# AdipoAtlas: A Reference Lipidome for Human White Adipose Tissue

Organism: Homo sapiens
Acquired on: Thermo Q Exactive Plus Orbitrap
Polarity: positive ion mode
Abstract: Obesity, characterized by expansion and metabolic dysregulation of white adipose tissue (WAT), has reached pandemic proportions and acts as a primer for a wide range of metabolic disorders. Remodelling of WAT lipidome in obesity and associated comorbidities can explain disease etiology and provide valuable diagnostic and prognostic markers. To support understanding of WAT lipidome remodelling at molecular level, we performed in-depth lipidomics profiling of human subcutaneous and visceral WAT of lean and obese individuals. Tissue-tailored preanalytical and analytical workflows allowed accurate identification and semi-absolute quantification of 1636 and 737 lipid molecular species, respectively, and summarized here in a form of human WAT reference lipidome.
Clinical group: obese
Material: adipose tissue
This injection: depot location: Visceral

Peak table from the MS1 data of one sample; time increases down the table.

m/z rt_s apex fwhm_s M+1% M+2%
517.982 365 5.4e5 3 - -
626.987 365 5.4e5 7 - -
408.960 365 5.2e5 3 - -
411.010 365 5.1e5 3 - -
172.980 365 1.5e6 3 - -
432.988 365 5.9e5 2 - -
366.975 366 1.8e6 5 - -
448.978 366 1.2e6 5 - -
269.008 366 2.4e6 11 - -
350.990 366 1.8e6 2 - -
351.011 366 1.2e6 6 - -
268.986 366 1.2e6 5 - -
433.017 366 1.2e6 6 - -
187.001 366 1.1e6 11 - -
514.986 366 1.1e6 3 - -
515.024 366 9.2e5 6 - -
268.978 366 7.9e5 3 - -
186.988 366 6.5e5 8 - -
678.479 366 6.4e5 7 - -
618.977 366 5.4e5 6 - -
526.963 366 5.4e5 12 - -
1075.013 366 5.3e5 4 - -
632.977 366 5.0e5 4 - -
189.000 367 3.6e6 11 - -
158.027 367 3.1e6 3 - -
186.991 367 2.4e6 5 - -
186.999 367 2.0e6 3 - -
554.973 367 8.5e5 12 - -
754.510 367 5.3e5 8 - -
994.998 367 8.2e5 3 70 -
268.988 368 1.9e6 5 - -
186.989 368 9.8e5 4 - -
966.525 369 3.6e6 6 19 -
679.515 369 3.5e6 4 - -
638.514 369 2.3e6 5 - -
590.994 369 2.2e6 14 - -
432.989 369 2.2e6 7 - -
1009.031 369 1.9e6 9 - -
877.013 369 1.6e6 6 - -
708.489 369 1.5e6 10 - -
718.979 369 1.4e6 2 - -
953.997 369 1.3e6 9 - -
836.011 369 1.3e6 9 - -
959.016 369 1.3e6 7 - -
518.015 369 1.1e6 6 - -
1144.031 369 1.0e6 4 - -
268.983 369 9.6e5 8 - -
597.512 369 9.3e5 4 - -
268.854 369 9.0e5 11 - -
272.006 369 8.6e5 7 - -
759.980 369 8.3e5 11 - -
764.024 369 7.9e5 8 - -
1034.360 369 7.6e5 4 - -
1089.363 369 7.3e5 3 - -
795.512 369 7.2e5 12 - -
1061.695 369 7.1e5 3 - -
1041.019 369 6.6e5 10 - -
1008.530 369 6.4e5 6 - -
269.018 369 6.3e5 6 - -
1116.364 369 6.3e5 5 - -
830.007 369 5.7e5 8 - -
1118.505 369 5.2e5 11 - -
241.975 369 3.6e6 2 - -
340.057 369 1.1e6 3 - -
238.067 369 6.3e5 2 - -
569.987 369 5.9e5 3 - -
167.093 370 5.6e5 5 - -
447.020 370 4.7e5 10 - -
543.982 371 3.0e6 8 - -
803.021 371 2.4e6 5 - -
585.485 371 1.8e6 7 - -
172.980 371 1.5e6 13 - -
754.999 371 1.1e6 5 - -
713.007 371 1.1e6 9 - -
596.476 371 9.5e5 7 - -
736.962 371 8.2e5 7 - -
277.098 371 8.2e5 8 - -
844.524 371 8.0e5 6 - -
762.520 371 7.1e5 7 - -
161.082 371 1.8e6 2 - -
250.051 371 5.9e5 5 - -
163.098 372 3.5e6 4 - -
1007.527 372 3.0e6 5 - -
1130.030 372 2.8e6 7 27 -
927.027 372 2.6e6 7 - -
747.000 372 2.6e6 7 22 -
1048.528 372 2.3e6 7 - -
829.004 372 2.3e6 6 - -
1089.530 372 2.2e6 5 162 -
911.007 372 1.5e6 10 23 -
913.496 372 1.4e6 3 - -
795.010 372 1.3e6 7 - -
1171.534 372 1.3e6 5 - -
994.998 372 1.2e6 6 28 -
672.996 372 1.2e6 12 - -
667.488 372 1.2e6 7 61 -
831.494 372 1.1e6 8 - -
1049.030 372 1.1e6 7 - -
175.097 372 8.2e5 5 - -
1077.002 372 6.7e5 11 - -
846.027 372 6.5e5 10 - -
803.522 372 6.4e5 8 - -
202.109 372 5.5e5 3 - -
882.985 372 5.1e5 6 - -
679.043 372 4.8e5 7 - -
841.591 372 4.5e5 5 - -
664.998 372 3.6e6 11 - -
253.066 372 2.2e6 6 - -
871.994 372 2.0e6 4 37 -
432.990 372 2.0e6 8 - -
967.027 372 1.7e6 9 - -
1130.532 372 1.5e6 10 - -
228.022 372 1.4e6 2 - -
993.010 372 1.4e6 3 - -
918.015 372 1.2e6 5 - -
754.008 372 1.1e6 7 - -
954.498 372 9.3e5 6 - -
872.495 372 9.2e5 11 82 -
838.572 372 9.1e5 5 - -
283.014 372 8.2e5 10 - -
1082.522 372 6.0e5 6 - -
918.516 372 5.6e5 5 - -
837.002 372 5.4e5 7 - -
417.072 372 4.8e5 6 - -
231.084 373 8.0e5 5 - -
318.075 374 2.9e6 3 18 -
595.974 374 2.4e6 3 - -
830.992 374 1.9e6 8 34 -
351.014 374 1.6e6 5 - -
340.057 374 1.3e6 3 - -
220.167 374 9.7e5 2 - -
719.480 374 8.5e5 6 - -
258.054 374 8.3e5 5 - -
736.961 374 8.2e5 3 - -
600.018 374 7.6e5 8 - -
228.984 374 7.1e5 9 - -
654.958 374 6.8e5 3 - -
268.856 374 6.7e5 12 - -
572.966 374 5.0e5 6 - -
234.056 374 4.8e5 3 - -
841.984 374 4.6e5 5 - -
666.986 374 3.6e6 4 - -
707.987 374 3.4e6 8 17 -
508.991 374 2.3e6 14 - -
789.990 374 2.1e6 8 49 -
626.486 374 1.3e6 3 45 -
544.484 374 1.1e6 3 - -
982.971 374 8.6e5 5 - -
400.078 374 8.4e5 4 - -
152.082 374 6.5e5 3 - -
269.143 374 6.4e5 12 - -
672.006 374 6.3e5 11 - -
433.024 374 6.1e5 3 - -
502.980 374 6.0e5 3 - -
577.975 374 5.8e5 5 - -
853.554 374 5.2e5 6 - -
639.015 374 4.8e5 10 - -
625.985 375 3.6e6 3 17 -
816.588 375 3.6e6 4 56 19
748.989 375 2.8e6 3 52 -
898.591 375 1.8e6 2 44 -
448.978 375 1.8e6 4 - -
350.991 375 1.6e6 4 - -
433.021 375 1.6e6 5 - -
636.976 375 1.5e6 9 49 -
677.977 375 1.4e6 8 - -
638.514 375 1.4e6 3 - -
161.082 375 1.2e6 3 - -
244.954 375 1.2e6 3 - -
515.030 375 1.2e6 5 - -
912.995 375 1.1e6 11 - -
900.968 375 1.1e6 4 - -
333.226 375 1.0e6 3 - -
1035.999 375 9.8e5 3 - -
337.246 375 8.5e5 6 - -
408.960 375 8.3e5 5 - -
255.986 375 6.4e5 10 - -
659.979 375 6.2e5 4 - -
978.577 375 6.2e5 5 57 -
1060.580 375 6.1e5 5 - -
1036.501 375 5.9e5 2 - -
768.956 375 5.9e5 6 - -
809.960 375 5.8e5 4 - -
666.001 375 5.7e5 12 - -
852.550 375 5.4e5 3 - -
1064.974 375 5.1e5 13 - -
269.031 375 4.9e5 5 - -
686.955 375 4.9e5 3 - -
934.554 375 4.8e5 3 - -
411.010 375 4.7e5 6 - -
896.575 375 3.0e6 4 59 -
212.074 375 2.5e6 3 - -
812.556 375 2.4e6 4 57 -
894.559 375 9.8e5 4 42 -
612.984 375 7.7e5 3 - -
517.982 375 5.4e5 9 - -
727.956 375 5.3e5 6 - -
366.975 376 2.4e6 4 - -
228.022 376 1.5e6 3 - -
530.981 376 1.1e6 4 - -
